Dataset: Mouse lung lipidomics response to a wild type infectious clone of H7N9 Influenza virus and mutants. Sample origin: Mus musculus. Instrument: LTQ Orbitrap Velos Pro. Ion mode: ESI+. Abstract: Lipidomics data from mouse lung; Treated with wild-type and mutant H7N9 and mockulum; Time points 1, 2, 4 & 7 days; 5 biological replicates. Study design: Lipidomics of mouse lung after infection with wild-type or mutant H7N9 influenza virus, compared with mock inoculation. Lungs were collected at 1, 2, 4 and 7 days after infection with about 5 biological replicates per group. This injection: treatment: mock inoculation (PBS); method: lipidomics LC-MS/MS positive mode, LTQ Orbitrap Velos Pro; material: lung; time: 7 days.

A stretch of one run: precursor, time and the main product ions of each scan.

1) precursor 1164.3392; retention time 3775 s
Mz 281.0642, relInt 7
Mz 355.0469, relInt 29
Mz 356.0852, relInt 9
Mz 357.0755, relInt 14
Mz 358.1087, relInt 10
Mz 429.1373, relInt 24
Mz 430.1057, relInt 18
Mz 431.1001, relInt 23
Mz 432.0690, relInt 12
Mz 504.2527, relInt 11
Mz 505.0953, relInt 14
Mz 1114.5591, relInt 24
Mz 1115.3844, relInt 100
Mz 1129.2103, relInt 38

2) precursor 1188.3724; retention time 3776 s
Mz 266.9765, relInt 8
Mz 281.0782, relInt 20
Mz 325.0363, relInt 7
Mz 341.0301, relInt 40
Mz 355.0260, relInt 69
Mz 371.1781, relInt 8
Mz 429.0836, relInt 100
Mz 445.1754, relInt 11
Mz 503.1207, relInt 47
Mz 577.1005, relInt 7
Mz 872.8326, relInt 8
Mz 1095.2048, relInt 10
Mz 1111.3325, relInt 43
Mz 1125.3184, relInt 27

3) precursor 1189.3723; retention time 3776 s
Mz 280.9916, relInt 29
Mz 341.0804, relInt 29
Mz 355.0282, relInt 85
Mz 356.0253, relInt 57
Mz 357.1837, relInt 39
Mz 429.0654, relInt 74
Mz 430.0299, relInt 100
Mz 431.0726, relInt 60
Mz 503.3964, relInt 25
Mz 504.2052, relInt 36
Mz 505.2034, relInt 30
Mz 1113.8191, relInt 31
Mz 1114.4500, relInt 52
Mz 1128.3320, relInt 51

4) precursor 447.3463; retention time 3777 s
Mz 85.0939, relInt 19
Mz 99.0913, relInt 16
Mz 141.0962, relInt 67
Mz 148.9980, relInt 4
Mz 289.0838, relInt 100
Mz 307.1273, relInt 31
Mz 431.1082, relInt 10

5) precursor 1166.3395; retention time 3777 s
Mz 355.1431, relInt 2
Mz 356.1457, relInt 1
Mz 357.1567, relInt 3
Mz 358.1783, relInt 1
Mz 429.2162, relInt 1
Mz 430.2055, relInt 1
Mz 431.1771, relInt 3
Mz 432.1640, relInt 2
Mz 433.1165, relInt 1
Mz 505.1917, relInt 1
Mz 1115.9760, relInt 2
Mz 1117.2397, relInt 15
Mz 1131.2578, relInt 7
Mz 1166.3557, relInt 100

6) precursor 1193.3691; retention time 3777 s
Mz 282.1095, relInt 28
Mz 283.0353, relInt 25
Mz 355.1478, relInt 24
Mz 356.0885, relInt 43
Mz 357.0825, relInt 80
Mz 358.3209, relInt 20
Mz 429.1832, relInt 30
Mz 430.1425, relInt 35
Mz 431.1514, relInt 66
Mz 432.0608, relInt 57
Mz 433.0423, relInt 23
Mz 447.1683, relInt 18
Mz 1116.2345, relInt 100
Mz 1130.0856, relInt 44

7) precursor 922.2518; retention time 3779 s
Mz 206.9883, relInt 6
Mz 236.9989, relInt 100
Mz 281.0063, relInt 5
Mz 311.0626, relInt 14
Mz 341.1006, relInt 6
Mz 355.0253, relInt 11
Mz 371.0503, relInt 11
Mz 385.2005, relInt 6
Mz 429.0758, relInt 12
Mz 445.1130, relInt 11
Mz 459.2277, relInt 6
Mz 503.2312, relInt 5
Mz 519.1058, relInt 6
Mz 607.2128, relInt 7

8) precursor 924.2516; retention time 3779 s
Mz 219.0366, relInt 4
Mz 237.0788, relInt 100
Mz 238.0791, relInt 23
Mz 239.0748, relInt 20
Mz 313.1033, relInt 3
Mz 350.7816, relInt 4
Mz 444.4024, relInt 3
Mz 471.8647, relInt 4
Mz 532.0511, relInt 4
Mz 731.6891, relInt 4

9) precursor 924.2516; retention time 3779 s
Mz 237.0179, relInt 100
Mz 238.0255, relInt 27
Mz 239.0952, relInt 23
Mz 281.1841, relInt 7
Mz 311.1053, relInt 15
Mz 355.1734, relInt 7
Mz 371.2933, relInt 9
Mz 372.1676, relInt 7
Mz 385.0878, relInt 6
Mz 429.1373, relInt 7
Mz 431.0954, relInt 5
Mz 446.2244, relInt 5
Mz 447.2009, relInt 7
Mz 461.1906, relInt 6

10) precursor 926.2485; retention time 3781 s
Mz 149.1071, relInt 7
Mz 227.7836, relInt 6
Mz 229.9853, relInt 6
Mz 237.0788, relInt 100
Mz 238.0782, relInt 37
Mz 239.0757, relInt 49
Mz 240.0788, relInt 9
Mz 278.3441, relInt 6
Mz 333.9536, relInt 6
Mz 415.7810, relInt 6
Mz 506.2564, relInt 6
Mz 615.0536, relInt 7
Mz 779.5707, relInt 7
Mz 834.4099, relInt 6

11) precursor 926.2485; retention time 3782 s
Mz 207.0316, relInt 15
Mz 237.0128, relInt 100
Mz 238.0497, relInt 61
Mz 239.0286, relInt 65
Mz 240.0296, relInt 12
Mz 311.0688, relInt 9
Mz 312.0923, relInt 10
Mz 313.0694, relInt 19
Mz 374.0954, relInt 8
Mz 429.2113, relInt 9
Mz 431.1869, relInt 10
Mz 447.1912, relInt 9
Mz 448.2434, relInt 7
Mz 866.6804, relInt 12

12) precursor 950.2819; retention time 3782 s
Mz 237.0968, relInt 21
Mz 295.1537, relInt 27
Mz 355.0721, relInt 22
Mz 696.8002, relInt 25
Mz 810.8751, relInt 100
Mz 811.7611, relInt 26
Mz 862.6771, relInt 28
Mz 873.2849, relInt 47
Mz 917.7749, relInt 48
Mz 923.7914, relInt 20
Mz 931.8325, relInt 94
Mz 932.8695, relInt 88
Mz 933.7360, relInt 20
Mz 941.6685, relInt 23

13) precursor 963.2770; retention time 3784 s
Mz 617.5805, relInt 16
Mz 653.8038, relInt 14
Mz 707.6484, relInt 15
Mz 712.2850, relInt 24
Mz 818.5750, relInt 16
Mz 861.5447, relInt 14
Mz 878.5005, relInt 17
Mz 880.0148, relInt 13
Mz 881.9907, relInt 27
Mz 903.6018, relInt 17
Mz 904.5621, relInt 15
Mz 927.8351, relInt 19
Mz 945.0928, relInt 22
Mz 945.9561, relInt 100

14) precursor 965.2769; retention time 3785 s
Mz 311.3238, relInt 34
Mz 585.7062, relInt 31
Mz 604.7778, relInt 49
Mz 683.4656, relInt 35
Mz 751.7192, relInt 33
Mz 831.2596, relInt 36
Mz 851.9027, relInt 41
Mz 901.6526, relInt 23
Mz 902.8369, relInt 28
Mz 905.5122, relInt 52
Mz 906.7048, relInt 37
Mz 946.9221, relInt 71
Mz 947.7570, relInt 100
Mz 949.6898, relInt 23

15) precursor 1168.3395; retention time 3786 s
Mz 129.9214, relInt 100
Mz 132.8510, relInt 58
Mz 176.1377, relInt 49
Mz 301.2790, relInt 47
Mz 632.0571, relInt 55
Mz 661.4476, relInt 55
Mz 816.0647, relInt 54
Mz 1155.6830, relInt 76

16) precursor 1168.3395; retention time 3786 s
Mz 431.3126, relInt 1
Mz 1118.6018, relInt 1
Mz 1119.3341, relInt 3
Mz 1133.3341, relInt 1
Mz 1168.3336, relInt 100

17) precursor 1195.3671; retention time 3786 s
Mz 355.1336, relInt 34
Mz 356.0789, relInt 33
Mz 357.1056, relInt 38
Mz 359.1198, relInt 42
Mz 360.1788, relInt 46
Mz 430.2031, relInt 37
Mz 431.1253, relInt 56
Mz 432.1602, relInt 62
Mz 434.0891, relInt 34
Mz 507.3699, relInt 28
Mz 1118.0527, relInt 100
Mz 1132.5155, relInt 35
Mz 1177.0509, relInt 33
Mz 1178.0631, relInt 32

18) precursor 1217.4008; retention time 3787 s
Mz 445.1377, relInt 17
Mz 671.2007, relInt 28
Mz 756.9036, relInt 18
Mz 785.4612, relInt 18
Mz 822.7081, relInt 18
Mz 837.3861, relInt 22
Mz 913.2275, relInt 18
Mz 1084.9130, relInt 17
Mz 1086.8274, relInt 27
Mz 1104.1531, relInt 17
Mz 1158.0359, relInt 23
Mz 1174.6769, relInt 19
Mz 1186.4178, relInt 17
Mz 1200.2317, relInt 100

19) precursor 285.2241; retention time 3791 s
Mz 93.0909, relInt 40
Mz 121.0374, relInt 100
Mz 175.0903, relInt 8
Mz 193.0823, relInt 31
Mz 225.0186, relInt 5
Mz 267.0626, relInt 23
Mz 268.9274, relInt 7

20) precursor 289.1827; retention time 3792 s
Mz 106.1056, relInt 43
Mz 163.1342, relInt 12
Mz 191.2429, relInt 10
Mz 201.1046, relInt 11
Mz 227.1493, relInt 14
Mz 228.1885, relInt 13
Mz 229.1215, relInt 43
Mz 244.1780, relInt 12
Mz 245.0638, relInt 9
Mz 247.1512, relInt 24
Mz 254.0069, relInt 14
Mz 261.1141, relInt 10
Mz 271.1536, relInt 100
Mz 272.1961, relInt 28

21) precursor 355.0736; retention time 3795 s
Mz 103.0711, relInt 100
Mz 104.0700, relInt 6
Mz 175.0997, relInt 72
Mz 176.0918, relInt 9
Mz 267.0106, relInt 63
Mz 337.2693, relInt 32
Mz 338.2573, relInt 9
Mz 339.0361, relInt 3

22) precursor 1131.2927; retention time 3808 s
Mz 341.0787, relInt 46
Mz 341.9787, relInt 38
Mz 342.9489, relInt 35
Mz 355.0453, relInt 100
Mz 356.0613, relInt 73
Mz 357.1103, relInt 48
Mz 371.0511, relInt 89
Mz 372.0808, relInt 72
Mz 373.0761, relInt 52
Mz 429.0938, relInt 52
Mz 430.1470, relInt 46
Mz 445.0960, relInt 60
Mz 446.1149, relInt 75
Mz 447.0594, relInt 52

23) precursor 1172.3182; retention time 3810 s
Mz 351.6804, relInt 45
Mz 430.2876, relInt 39
Mz 610.1880, relInt 56
Mz 713.6625, relInt 47
Mz 809.8180, relInt 43
Mz 836.0449, relInt 42
Mz 906.6626, relInt 75
Mz 922.7585, relInt 100
Mz 962.8049, relInt 46
Mz 1068.0946, relInt 71
Mz 1080.0187, relInt 59
Mz 1114.9550, relInt 51
Mz 1131.0366, relInt 43
Mz 1156.0795, relInt 68

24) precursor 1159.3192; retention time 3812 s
Mz 280.9911, relInt 39
Mz 341.1103, relInt 43
Mz 355.0515, relInt 98
Mz 371.0679, relInt 100
Mz 372.1164, relInt 33
Mz 429.1738, relInt 95
Mz 430.0396, relInt 74
Mz 445.2111, relInt 82
Mz 446.1113, relInt 81
Mz 520.2078, relInt 41
Mz 835.7983, relInt 66
Mz 997.8783, relInt 37
Mz 1099.1383, relInt 39
Mz 1141.1840, relInt 87

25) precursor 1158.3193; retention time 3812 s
Mz 266.8817, relInt 31
Mz 281.0191, relInt 25
Mz 341.0240, relInt 77
Mz 355.0706, relInt 100
Mz 371.0983, relInt 64
Mz 429.1471, relInt 40
Mz 445.1516, relInt 100
Mz 637.4590, relInt 19
Mz 837.5558, relInt 21
Mz 877.1580, relInt 18
Mz 906.6582, relInt 14
Mz 907.7424, relInt 43
Mz 1140.1876, relInt 51
Mz 1140.9928, relInt 31

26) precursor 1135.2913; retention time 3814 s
Mz 340.9398, relInt 47
Mz 343.0151, relInt 55
Mz 355.0395, relInt 76
Mz 356.0211, relInt 76
Mz 356.9931, relInt 96
Mz 371.0542, relInt 75
Mz 372.0381, relInt 61
Mz 373.1037, relInt 100
Mz 374.1009, relInt 48
Mz 431.0244, relInt 79
Mz 432.1179, relInt 53
Mz 446.1520, relInt 42
Mz 447.1011, relInt 75
Mz 448.0319, relInt 64

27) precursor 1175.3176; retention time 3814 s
Mz 368.4158, relInt 33
Mz 563.1895, relInt 45
Mz 716.2189, relInt 37
Mz 799.2753, relInt 41
Mz 809.7428, relInt 40
Mz 811.8872, relInt 48
Mz 828.7603, relInt 61
Mz 869.9507, relInt 71
Mz 890.5776, relInt 40
Mz 1059.9014, relInt 40
Mz 1110.5652, relInt 47
Mz 1115.6217, relInt 100
Mz 1156.8717, relInt 60
Mz 1157.6993, relInt 61

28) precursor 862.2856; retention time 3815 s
Mz 207.0220, relInt 10
Mz 237.0765, relInt 100
Mz 311.1000, relInt 14
Mz 355.0706, relInt 10
Mz 371.1014, relInt 11
Mz 385.1121, relInt 6
Mz 429.0924, relInt 5
Mz 445.0821, relInt 9
Mz 459.1625, relInt 5
Mz 607.1970, relInt 6
Mz 677.6274, relInt 6
Mz 775.5968, relInt 5
Mz 802.6381, relInt 39
Mz 803.6403, relInt 31

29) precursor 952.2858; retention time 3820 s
Mz 237.0302, relInt 14
Mz 681.1429, relInt 7
Mz 696.8663, relInt 4
Mz 812.7343, relInt 4
Mz 892.6199, relInt 5
Mz 903.2203, relInt 100
Mz 933.9481, relInt 8
Mz 934.8380, relInt 7

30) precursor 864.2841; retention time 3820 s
Mz 146.9815, relInt 6
Mz 149.0447, relInt 4
Mz 184.0729, relInt 33
Mz 207.9979, relInt 5
Mz 223.0630, relInt 7
Mz 237.0788, relInt 100
Mz 238.0793, relInt 27
Mz 239.0755, relInt 23
Mz 311.1000, relInt 3
